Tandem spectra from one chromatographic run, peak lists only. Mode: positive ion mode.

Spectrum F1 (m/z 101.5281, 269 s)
mz,intensity
56.965,999
59.061,14
61.008,17
70.013,187
79.018,538
88.023,156
97.992,11

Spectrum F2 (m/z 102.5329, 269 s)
mz,intensity
56.965,999
58.961,11
70.013,126
79.018,332
88.023,195

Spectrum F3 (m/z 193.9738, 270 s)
mz,intensity
56.966,16
58.066,251
59.074,15
107.049,175
135.044,999
152.947,13
170.958,16
176.070,16

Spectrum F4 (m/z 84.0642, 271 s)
mz,intensity
56.050,999
67.055,29

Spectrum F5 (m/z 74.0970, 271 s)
mz,intensity
56.050,109
57.034,46
57.071,16
74.097,999

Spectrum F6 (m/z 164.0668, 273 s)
mz,intensity
56.965,27
82.014,175
100.025,999
102.092,23
106.037,32
117.966,55
118.035,217
120.102,31
123.040,180
140.030,68
140.982,91
141.025,301
141.050,32
164.070,50

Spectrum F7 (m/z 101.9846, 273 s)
mz,intensity
56.965,999
70.013,157
79.018,593
88.023,267

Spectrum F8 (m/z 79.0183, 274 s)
mz,intensity
55.683,21
56.846,20
60.142,21
61.011,190
63.998,489
72.412,31
79.022,999

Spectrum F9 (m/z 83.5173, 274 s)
mz,intensity
55.055,136
56.050,999
62.051,137

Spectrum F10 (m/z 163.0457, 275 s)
mz,intensity
76.928,22
80.945,98
84.960,64
98.956,23
105.034,97
107.085,10
116.966,145
120.024,11
122.019,78
138.034,75
139.982,276
140.030,999
163.046,573

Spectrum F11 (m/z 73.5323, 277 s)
mz,intensity
53.532,45
56.050,999
57.034,395
57.071,72
58.960,40
60.525,38
71.743,61

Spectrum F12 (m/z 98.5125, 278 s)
mz,intensity
56.965,999
70.066,23

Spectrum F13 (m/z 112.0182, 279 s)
mz,intensity
56.965,528
61.040,249
68.008,383
73.041,62
73.052,64
77.013,999
86.018,302
89.002,692
95.025,67
98.008,577

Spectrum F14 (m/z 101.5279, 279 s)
mz,intensity
56.965,999
59.061,15
61.008,18
70.013,178
79.018,530
88.023,150
97.992,10

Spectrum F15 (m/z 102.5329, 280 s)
mz,intensity
56.965,999
61.008,18
70.013,134
79.018,484
88.023,219

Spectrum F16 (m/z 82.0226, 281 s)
mz,intensity
56.965,999
72.084,33
79.018,30

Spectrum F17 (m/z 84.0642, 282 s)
mz,intensity
56.050,999
67.055,32

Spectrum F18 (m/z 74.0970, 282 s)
mz,intensity
56.050,112
57.034,47
57.071,17
70.835,12
74.097,999

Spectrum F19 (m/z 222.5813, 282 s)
mz,intensity
54.035,71
56.965,193
103.007,107
158.969,62
163.018,51
170.012,47
174.985,41
176.980,999
181.986,80
184.028,65
188.023,118
194.991,137
199.996,715
202.039,133

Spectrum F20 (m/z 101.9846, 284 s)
mz,intensity
56.965,999
70.013,148
79.018,531
88.023,245

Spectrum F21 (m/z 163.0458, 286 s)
mz,intensity
56.965,25
76.928,11
80.945,105
84.960,59
97.008,12
98.956,28
105.034,52
116.966,132
122.020,57
138.034,84
139.982,282
140.030,999
163.046,567

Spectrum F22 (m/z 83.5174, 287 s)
mz,intensity
56.050,999
60.250,163
74.445,165

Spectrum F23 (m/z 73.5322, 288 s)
mz,intensity
56.050,999
57.034,400
57.045,56
57.071,100
57.717,65
71.648,98

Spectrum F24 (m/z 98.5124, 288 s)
mz,intensity
56.965,999
70.066,25

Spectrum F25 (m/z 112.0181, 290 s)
mz,intensity
56.965,584
61.040,241
63.069,50
68.008,421
77.013,999
84.081,91
86.018,317
88.023,78
89.002,834
98.007,462
100.029,66

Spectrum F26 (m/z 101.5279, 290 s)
mz,intensity
56.965,999
59.061,16
61.008,15
70.013,168
79.018,527
88.023,154
97.992,12

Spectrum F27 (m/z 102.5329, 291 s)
mz,intensity
51.079,12
56.965,999
70.013,114
79.018,412
88.023,216

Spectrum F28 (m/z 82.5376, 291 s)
mz,intensity
55.055,999
56.966,962
67.042,261

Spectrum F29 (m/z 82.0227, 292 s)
mz,intensity
51.975,22
56.965,999
67.042,29
72.087,28
79.019,30

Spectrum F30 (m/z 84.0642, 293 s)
mz,intensity
55.055,28
56.050,999
67.055,37

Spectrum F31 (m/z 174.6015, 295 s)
mz,intensity
56.965,142
58.961,190
84.960,999
92.950,394
99.004,102
99.987,200
102.970,179
113.964,285
122.019,195
141.958,142
148.088,127
151.018,152
159.969,110
163.093,107

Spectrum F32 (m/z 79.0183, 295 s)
mz,intensity
51.702,24
53.591,23
55.766,22
58.472,21
61.011,228
62.019,38
63.998,560
67.840,24
70.559,49
70.563,80
79.022,999

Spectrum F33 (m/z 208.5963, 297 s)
mz,intensity
55.055,31
56.965,96
57.071,27
69.070,47
83.086,71
84.960,999
102.971,169
120.981,45
125.986,152
143.997,253
167.013,67
175.028,29
198.043,22
203.059,29

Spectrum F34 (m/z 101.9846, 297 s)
mz,intensity
56.965,999
70.013,130
79.018,554
88.024,269

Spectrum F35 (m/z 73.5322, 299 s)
mz,intensity
55.055,687
56.050,999
57.034,386
57.070,77
71.109,57

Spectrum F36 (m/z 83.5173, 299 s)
mz,intensity
56.050,999
60.604,170
75.053,181

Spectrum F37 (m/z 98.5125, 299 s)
mz,intensity
56.965,999
70.066,26

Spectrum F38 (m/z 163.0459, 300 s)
mz,intensity
56.965,11
76.929,26
80.946,80
84.960,61
97.008,11
98.956,24
105.034,40
116.966,143
122.019,70
138.034,96
139.982,276
140.030,999
163.046,543

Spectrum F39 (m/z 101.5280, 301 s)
mz,intensity
56.965,999
59.061,20
61.008,15
70.013,177
79.018,538
88.023,170
97.992,13

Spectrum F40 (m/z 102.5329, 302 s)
mz,intensity
56.965,999
58.961,13
70.013,100
79.018,485
88.024,246

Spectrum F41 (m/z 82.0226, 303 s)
mz,intensity
56.965,999
65.949,37
70.888,127
79.018,49

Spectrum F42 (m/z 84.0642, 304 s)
mz,intensity
56.050,999
67.055,45
69.058,27

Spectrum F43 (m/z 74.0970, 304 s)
mz,intensity
56.050,101
57.034,42
57.071,19
74.097,999

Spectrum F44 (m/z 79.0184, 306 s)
mz,intensity
61.011,219
61.256,28
62.019,29
63.998,523
70.559,32
70.563,126
70.905,27
79.022,999

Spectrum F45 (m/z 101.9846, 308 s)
mz,intensity
56.965,999
61.008,12
70.013,157
79.018,559
88.023,254

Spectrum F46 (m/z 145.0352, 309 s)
mz,intensity
60.987,50
62.930,24
78.997,70
84.960,20
97.008,112
99.003,10
104.009,34
120.024,13
121.966,57
122.019,999
140.029,27
145.035,136

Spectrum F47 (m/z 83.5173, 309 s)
mz,intensity
56.050,999
63.972,165
70.879,337

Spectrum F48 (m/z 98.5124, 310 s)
mz,intensity
56.965,999
70.066,31

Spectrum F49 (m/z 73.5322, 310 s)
mz,intensity
55.055,63
56.050,999
57.034,266
62.545,67
69.220,57
71.408,59

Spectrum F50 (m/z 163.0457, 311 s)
mz,intensity
56.965,28
76.928,27
80.946,82
84.960,62
98.956,26
105.034,44
116.966,102
122.019,97
129.062,13
138.034,77
139.982,256
140.030,999
163.046,630

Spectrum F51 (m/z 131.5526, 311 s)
mz,intensity
60.987,29
69.071,45
78.997,46
80.993,48
86.097,818
97.008,123
99.004,532
104.009,40
120.024,18
122.019,999

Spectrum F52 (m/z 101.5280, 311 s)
mz,intensity
56.965,999
59.061,20
61.008,14
70.013,176
79.018,519
88.023,161
97.992,14

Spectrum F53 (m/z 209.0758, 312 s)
mz,intensity
56.965,143
59.050,68
84.960,999
85.964,147
102.970,165
103.007,79
103.974,39
125.986,149
143.997,191
145.000,90
175.984,45
185.969,64
188.023,65
202.039,69

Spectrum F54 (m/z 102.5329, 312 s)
mz,intensity
56.965,999
70.013,137
79.018,409
88.024,193

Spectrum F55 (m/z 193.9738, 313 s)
mz,intensity
56.965,15
58.066,253
91.055,35
107.049,162
135.044,999
152.947,28
170.958,19
176.070,14
192.033,17

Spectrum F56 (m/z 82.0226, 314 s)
mz,intensity
56.965,999
67.510,152
70.927,31
79.462,39

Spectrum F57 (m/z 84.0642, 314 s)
mz,intensity
56.050,999
57.070,28
67.055,31

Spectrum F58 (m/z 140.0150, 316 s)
mz,intensity
56.965,353
57.935,35
69.053,21
74.097,999
112.111,20
114.089,91
116.965,35
116.972,124

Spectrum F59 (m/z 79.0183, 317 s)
mz,intensity
56.854,24
61.011,225
62.019,26
63.998,584
71.066,28
71.070,73
71.979,21
79.022,999

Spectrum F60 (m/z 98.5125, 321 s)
mz,intensity
56.965,999
70.066,33

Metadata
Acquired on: Q Exactive Plus
State: AL
Setting: city: Ardmore
Material: backyard soil
Method: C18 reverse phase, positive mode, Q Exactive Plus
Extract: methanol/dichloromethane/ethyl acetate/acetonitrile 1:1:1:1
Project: Universtiy of Oklahoma USA soils 2019
